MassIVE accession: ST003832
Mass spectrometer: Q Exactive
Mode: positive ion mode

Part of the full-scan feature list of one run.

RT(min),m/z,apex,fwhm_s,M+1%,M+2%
11.07,601.952,1.0e5,18,-,-
11.07,273.037,1.0e5,18,-,-
11.07,988.313,7.7e4,28,-,-
11.07,996.508,6.4e4,7,-,-
11.07,360.140,5.2e4,12,-,-
11.07,228.123,5.1e4,48,-,-
11.07,97.991,5.0e4,27,-,-
11.07,200.055,5.0e4,19,-,-
11.07,987.911,4.9e4,30,-,-
11.07,135.040,4.9e4,30,-,-
11.07,563.922,4.4e4,18,-,-
11.07,259.044,4.1e4,12,-,-
11.07,329.061,3.8e4,12,-,-
11.07,775.949,3.6e4,15,-,-
11.07,410.025,3.5e4,12,-,-
11.09,706.224,3.8e5,30,-,-
11.09,627.948,2.7e5,25,-,-
11.09,830.758,2.2e5,21,-,-
11.09,759.974,2.0e5,33,39,25
11.09,620.072,1.3e5,24,-,-
11.09,560.925,8.2e4,13,-,-
11.09,382.097,6.6e4,19,-,-
11.09,337.087,5.7e4,15,-,-
11.09,304.066,4.7e4,15,-,-
11.09,249.060,4.3e4,10,-,-
11.09,437.092,4.2e4,18,-,-
11.09,182.045,4.0e4,24,-,-
11.12,208.045,1.5e5,27,-,-
11.12,278.087,1.4e5,25,-,-
11.12,165.051,1.4e5,21,-,-
11.12,241.067,1.2e5,19,-,-
11.12,81.998,1.0e5,13,-,-
11.12,349.087,9.2e4,19,-,-
11.12,708.223,9.0e4,10,-,-
11.12,332.061,6.4e4,22,-,-
11.12,173.056,6.0e4,28,-,-
11.12,219.050,5.8e4,15,-,-
11.12,276.071,5.6e4,22,-,-
11.12,128.034,5.1e4,15,-,-
11.12,305.050,4.8e4,22,-,-
11.12,336.056,4.7e4,39,-,-
11.12,319.077,4.5e4,16,-,-
11.12,307.066,4.4e4,13,-,-
11.12,146.045,4.3e4,31,-,-
11.12,319.029,4.2e4,13,-,-
11.12,329.029,4.0e4,9,-,-
11.12,296.131,3.6e4,454,-,-
11.14,192.050,2.0e5,27,-,-
11.14,190.035,1.8e5,33,-,-
11.14,830.257,1.6e5,21,211,-
11.14,830.841,1.4e5,25,-,-
11.14,766.774,1.3e5,19,-,-
11.14,294.082,9.8e4,22,-,-
11.14,163.071,8.8e4,66,-,-
11.14,507.972,8.5e4,16,-,-
11.14,313.051,7.3e4,19,-,-
11.14,912.005,7.2e4,18,-,-
11.14,454.998,6.8e4,24,-,-
11.14,823.260,6.7e4,27,-,-
11.14,620.322,6.5e4,12,-,-
11.14,216.018,5.5e4,15,-,-
11.14,97.027,5.4e4,21,-,-
11.14,240.142,5.1e4,53,-,-
11.14,124.024,4.8e4,27,-,-
11.14,410.122,4.4e4,9,-,-
11.14,162.040,4.2e4,28,-,-
11.14,362.071,4.2e4,16,-,-
11.14,485.133,4.0e4,16,-,-
11.14,272.038,3.7e4,19,-,-
11.17,288.071,2.9e5,21,-,-
11.17,705.938,2.8e5,30,-,-
11.17,830.674,2.8e5,30,-,-
11.17,706.511,2.2e5,25,-,-
11.17,200.040,1.7e5,16,-,-
11.17,906.099,1.4e5,24,-,-
11.17,753.970,1.1e5,22,-,-
11.17,251.185,1.1e5,510,-,-
11.17,231.061,9.3e4,43,-,-
11.17,767.006,8.8e4,15,45,-
11.17,832.007,7.6e4,31,-,-
11.17,545.960,5.3e4,31,-,-
11.17,212.085,5.0e4,53,-,-
11.17,745.992,4.6e4,30,-,-
11.17,407.129,4.5e4,15,-,-
11.17,333.085,4.1e4,41,-,-
11.17,783.471,4.1e4,10,-,-
11.19,617.947,4.4e5,30,-,-
11.19,830.424,3.0e5,27,-,-
11.19,830.507,2.6e5,33,-,-
11.19,766.698,1.5e5,13,-,-
11.19,766.544,1.3e5,18,-,-
11.19,906.281,1.1e5,24,-,-
11.19,620.197,1.0e5,18,-,-
11.19,567.061,8.6e4,13,-,-
11.19,439.020,8.5e4,16,-,-
11.19,683.070,7.1e4,12,-,-
11.19,831.009,6.7e4,30,-,-
11.19,767.082,6.0e4,19,-,-
11.19,618.574,5.8e4,25,-,-
11.19,706.798,5.3e4,19,-,-
11.19,708.796,5.2e4,15,-,-
11.19,257.044,4.7e4,16,-,-
11.19,193.134,4.0e4,22,-,-
11.19,741.036,3.8e4,15,-,-
11.22,207.061,3.3e5,16,-,-
11.22,906.190,1.4e5,16,-,-
11.22,766.930,1.4e5,21,-,-
11.22,831.924,9.9e4,36,-,-
11.22,97.029,9.1e4,19,-,-
11.22,619.946,8.6e4,33,-,-
11.22,832.091,8.0e4,25,-,-
11.22,144.029,7.6e4,42,-,-
11.22,351.103,7.4e4,15,-,-
11.22,137.059,6.6e4,18,-,-
11.22,969.972,4.1e4,16,-,-
11.22,284.294,3.6e4,18,-,-
11.24,481.123,2.8e5,18,18,-
11.24,589.044,1.9e5,18,16,-
11.24,905.917,1.3e5,24,-,-
11.24,191.019,1.0e5,18,-,-
11.24,476.034,9.6e4,24,-,-
11.24,905.733,9.3e4,16,-,-
11.24,458.023,8.4e4,27,-,-
11.24,322.077,6.3e4,18,-,-
11.24,264.072,4.2e4,53,-,-
11.24,257.077,4.0e4,28,-,-
11.24,331.077,3.9e4,16,-,-
11.27,333.045,4.5e5,33,14,-
11.27,191.066,3.0e5,19,-,-
11.27,350.071,2.7e5,25,-,-
11.27,441.067,2.5e5,37,-,-
11.27,369.100,2.4e5,12,-,-
11.27,340.087,2.4e5,18,-,-
11.27,830.340,2.2e5,19,-,-
11.27,225.072,1.9e5,34,-,-
11.27,484.130,1.6e5,42,-,-
11.27,356.058,1.2e5,15,-,-
11.27,296.097,1.0e5,21,-,-
11.27,190.107,9.4e4,217,-,-
11.27,281.099,8.4e4,54,-,-
11.27,279.071,7.2e4,21,-,-
11.27,176.038,6.8e4,9,-,-
11.27,214.099,6.8e4,43,-,-
11.27,156.029,6.7e4,12,-,-
11.27,426.991,6.6e4,15,-,-
11.27,452.103,6.0e4,28,-,-
11.27,462.978,4.5e4,30,-,-
11.27,188.055,4.3e4,34,-,-
11.27,189.051,4.3e4,33,-,-
11.27,611.025,4.2e4,10,-,-
11.29,174.040,3.3e5,27,-,-
11.29,366.096,2.9e5,15,-,-
11.29,239.139,2.5e5,142,-,-
11.29,382.078,1.8e5,22,-,-
11.29,261.060,1.6e5,15,-,-
11.29,194.085,1.4e5,88,-,-
11.29,266.088,1.4e5,51,-,-
11.29,172.116,9.6e4,65,-,-
11.29,351.066,8.9e4,13,-,-
11.29,365.082,8.2e4,25,-,-
11.29,708.366,7.9e4,21,-,-
11.29,301.053,7.1e4,13,-,-
11.29,366.066,5.3e4,45,-,-
11.29,270.083,4.6e4,27,-,-
11.29,538.084,4.2e4,6,-,-
11.29,554.010,4.0e4,15,-,-
11.29,304.033,3.7e4,10,-,-
11.32,292.118,1.3e5,13,-,-
11.32,289.114,1.2e5,15,-,-
11.32,303.047,1.1e5,15,-,-
11.32,619.822,1.0e5,22,-,-
11.32,364.065,9.6e4,12,-,-
11.32,766.852,9.5e4,39,-,-
11.32,708.510,8.7e4,31,-,-
11.32,361.087,8.2e4,21,-,-
11.32,708.653,7.7e4,28,-,-
11.32,530.133,7.0e4,12,-,-
11.32,381.082,5.3e4,22,-,-
11.32,512.122,4.9e4,12,-,-
11.32,398.073,3.5e4,6,-,-
11.34,529.988,2.1e5,18,-,-
11.37,744.082,1.7e5,16,36,-
11.37,766.622,1.2e5,33,-,-
11.37,996.507,5.6e4,50,-,-
11.37,243.026,4.5e4,10,-,-
11.37,301.066,4.0e4,19,-,-
11.37,649.176,3.9e4,12,-,-
11.39,116.034,9.0e4,15,-,-
11.39,706.014,6.0e4,12,-,-
11.39,907.462,4.0e4,13,-,-
11.39,333.093,3.9e4,10,-,-
11.42,431.102,2.9e5,13,17,-
11.42,88.039,2.2e5,13,-,-
11.42,319.113,1.8e5,16,-,-
11.42,215.007,1.2e5,13,-,-
11.42,353.094,9.0e4,10,-,-
11.42,74.023,6.6e4,13,-,-
11.42,254.087,5.0e4,45,-,-
11.42,247.988,4.5e4,35,-,-
11.42,157.061,3.8e4,10,-,-
11.44,434.106,2.4e5,13,-,-
11.44,469.000,8.0e4,32,-,-
11.44,172.061,4.9e4,18,-,-
11.44,449.077,4.1e4,9,-,-
11.47,993.506,2.0e5,24,-,-
11.47,484.276,1.1e5,18,-,-
11.47,362.119,6.6e4,15,-,-
11.47,994.308,5.6e4,44,-,-
11.47,620.322,5.2e4,11,-,-
11.47,313.175,4.3e4,85,-,-
11.47,229.199,3.9e4,145,-,-
11.49,621.568,2.5e5,17,-,-
11.49,621.192,2.3e5,21,-,-
11.49,375.114,2.3e5,13,18,-
11.49,827.754,1.7e5,24,-,-
11.49,828.757,1.6e5,23,-,-
11.49,994.108,1.3e5,20,-,-
11.49,249.072,1.2e5,38,-,-
11.49,621.067,1.1e5,24,-,-
11.49,203.150,1.0e5,20,-,-
11.49,268.967,7.8e4,35,-,-
11.49,828.924,7.1e4,29,-,-
11.49,290.145,6.4e4,14,-,-
11.49,307.066,6.4e4,17,-,-
11.49,78.881,5.0e4,21,-,-
11.49,78.897,4.6e4,21,-,-
11.49,421.335,4.5e4,62,-,-
11.49,831.756,4.4e4,24,-,-
11.49,480.989,4.2e4,35,-,-
11.49,449.337,4.0e4,96,-,-
11.52,709.647,4.0e5,17,37,-
11.52,621.318,2.4e5,24,-,-
11.52,828.590,2.3e5,33,-,-
11.52,993.907,1.7e5,20,-,-
11.52,205.082,1.4e5,18,-,-
11.52,365.069,1.3e5,17,-,-
11.52,360.113,1.2e5,14,-,-
11.52,452.151,7.0e4,15,-,-
11.52,993.105,6.6e4,27,-,-
11.52,233.015,5.5e4,45,-,-
11.52,269.077,5.2e4,12,-,-
11.52,475.203,4.2e4,11,-,-
11.54,631.170,3.3e5,11,23,-
11.54,350.155,3.1e5,15,16,-
11.54,287.087,1.9e5,14,-,-
11.54,158.045,9.4e4,14,-,-
11.54,424.156,8.4e4,14,-,-
11.54,448.022,7.3e4,35,-,-
11.54,367.035,6.0e4,44,-,-
11.54,114.055,5.9e4,82,-,-
11.54,241.082,4.2e4,12,-,-
11.54,284.053,4.0e4,8,-,-
11.54,305.116,3.6e4,8,-,-
11.54,381.043,3.6e4,9,-,-
11.57,828.423,4.2e5,24,-,-
11.57,363.151,3.8e5,14,17,-
11.57,404.025,1.5e5,18,-,-
11.57,906.097,6.8e4,11,-,-
11.57,408.161,6.4e4,14,-,-
11.57,177.087,4.7e4,32,-,-
11.59,827.922,3.6e5,18,141,-
11.59,621.443,2.2e5,29,-,-
11.59,830.921,1.1e5,12,-,-
11.59,248.983,4.5e4,38,-,-
11.62,104.071,4.4e5,47,-,-
11.62,710.506,2.7e5,23,-,-
11.62,993.706,1.9e5,35,-,-
11.62,993.305,1.6e5,21,-,-
11.62,621.694,1.2e5,27,-,-
11.62,831.672,4.9e4,17,-,-
11.62,829.091,4.2e4,20,-,-
11.64,462.993,2.4e5,33,22,-
11.64,446.022,1.3e5,33,-,-
11.64,712.792,5.8e4,37,-,-
11.64,388.087,5.6e4,21,-,-
11.64,408.107,4.5e4,18,-,-
11.64,996.906,4.1e4,43,-,-
11.67,461.996,5.5e4,33,-,-
11.67,408.006,5.3e4,29,-,-
11.67,831.256,5.2e4,35,-,-
11.67,461.001,4.5e4,30,-,-
11.67,297.056,4.4e4,24,-,-
11.69,482.997,1.3e5,27,17,-
11.69,295.051,8.9e4,30,-,-
11.69,410.073,5.7e4,41,-,-
11.69,291.082,4.5e4,14,-,-
11.69,766.622,4.4e4,15,-,-
11.69,304.077,4.1e4,12,-,-
11.69,621.944,3.7e4,21,-,-
11.69,623.692,3.5e4,14,-,-
11.72,394.091,7.1e4,18,-,-
11.72,623.317,6.3e4,23,-,-
11.72,230.027,5.5e4,39,-,-
11.72,336.077,4.2e4,30,-,-
11.72,164.060,3.9e4,17,-,-
11.74,181.009,4.3e5,30,-,-
11.74,252.993,3.7e5,33,8,-
11.74,330.029,1.2e5,27,-,-
11.74,355.027,9.4e4,39,-,-
11.74,746.098,9.4e4,18,23,-
11.74,645.131,8.7e4,14,-,-
11.74,712.648,8.6e4,38,-,-
11.74,308.109,8.0e4,17,-,-
11.74,351.066,7.1e4,12,-,-
11.74,215.066,5.0e4,29,-,-
11.74,708.509,4.5e4,14,-,-
11.74,161.056,4.0e4,17,-,-
11.74,412.962,3.7e4,21,-,-
11.74,142.086,3.6e4,104,-,-
11.74,313.064,3.5e4,9,-,-
11.77,338.072,2.3e5,20,-,-
11.77,712.075,2.2e5,24,15,-
11.77,712.362,2.2e5,29,-,-
11.77,362.062,1.4e5,12,-,-
11.77,343.084,1.3e5,12,-,-
11.77,367.094,1.1e5,106,-,-
11.77,311.112,1.1e5,18,-,-
11.77,621.819,9.2e4,20,-,-
11.77,711.932,9.2e4,17,-,-
11.77,196.982,6.6e4,30,-,-
11.77,623.193,6.5e4,15,-,-
11.77,334.985,5.4e4,29,-,-
11.77,317.033,4.5e4,20,-,-
11.77,322.070,3.9e4,9,-,-
11.77,721.506,3.9e4,66,-,-
11.77,551.117,3.6e4,17,-,-
11.77,211.038,3.6e4,11,-,-
11.79,905.733,4.3e4,15,-,-
11.82,364.098,8.7e4,17,-,-
11.82,623.442,6.5e4,35,-,-
11.82,623.567,6.2e4,18,-,-
11.82,181.090,4.3e4,60,-,-
11.84,234.077,1.9e5,33,-,-
11.84,467.996,4.5e4,20,-,-
11.84,712.935,4.4e4,23,-,-
11.84,618.323,3.6e4,8,-,-
11.87,238.038,1.3e5,12,-,-
11.90,712.505,1.4e5,35,-,-
11.90,172.024,1.1e5,15,-,-
11.90,250.051,5.1e4,26,-,-
11.92,146.165,1.7e5,20,-,-
11.92,996.705,6.6e4,15,-,-
11.92,613.200,5.7e4,14,-,-
11.92,905.917,4.9e4,28,-,-
11.92,399.144,3.7e4,26,-,-
11.95,712.218,1.9e5,37,-,-
11.95,641.149,1.6e5,15,25,13
11.95,651.114,1.0e5,14,28,-
11.95,613.210,6.9e4,15,-,-
11.95,484.116,5.9e4,15,-,-
11.95,613.117,4.7e4,8,-,-
11.95,70.570,4.1e4,9,-,-
11.95,129.139,4.1e4,23,-,-
11.95,298.187,4.0e4,15,-,-
11.95,845.167,3.6e4,11,-,-
11.97,464.097,4.1e5,32,-,-
11.97,669.079,2.1e5,17,28,48
11.97,657.124,1.4e5,17,23,-
11.97,618.163,1.2e5,14,-,-
11.97,831.090,1.1e5,24,-,-
11.97,259.092,7.4e4,15,-,-
11.97,590.089,7.0e4,15,-,-
11.97,454.097,5.4e4,12,-,-
11.97,72.081,5.3e4,38,-,-
11.97,823.761,3.9e4,17,-,-
12.00,307.083,3.8e5,14,25,-
12.00,270.148,2.3e5,47,9,-
12.00,164.103,2.0e5,25,-,-
12.00,84.044,1.1e5,17,-,-
12.00,157.170,1.1e5,114,-,-
12.00,175.181,9.1e4,47,-,-
12.00,340.028,8.1e4,34,-,-
12.00,248.076,8.1e4,18,-,-
12.00,231.043,8.0e4,15,-,-
12.00,89.107,5.9e4,23,-,-
12.00,284.099,5.2e4,107,-,-
12.00,706.368,4.8e4,15,-,-
12.00,675.086,4.2e4,17,-,-
12.02,195.025,1.3e5,14,-,-
12.02,236.052,7.0e4,17,-,-
12.02,278.087,5.0e4,18,-,-
12.02,191.139,4.9e4,21,-,-
12.02,556.138,4.3e4,14,-,-
12.05,117.114,8.4e4,12,-,-
12.05,207.109,5.3e4,15,-,-
12.05,324.085,4.6e4,15,-,-
12.10,245.077,1.2e5,14,-,-
12.10,465.100,8.7e4,28,-,-
12.10,380.075,7.5e4,12,-,-
12.13,263.087,3.6e5,15,12,-
12.13,249.072,2.0e5,12,-,-
12.13,247.056,8.8e4,20,-,-
12.15,428.084,8.6e4,20,-,-
12.15,716.982,4.7e4,18,-,-
12.15,322.078,4.0e4,15,-,-
12.18,523.972,3.2e5,18,22,15
12.18,506.959,3.0e5,28,-,-
12.18,201.039,1.1e5,15,-,-
12.18,564.998,9.8e4,18,22,-
12.18,990.915,8.9e4,14,34,-
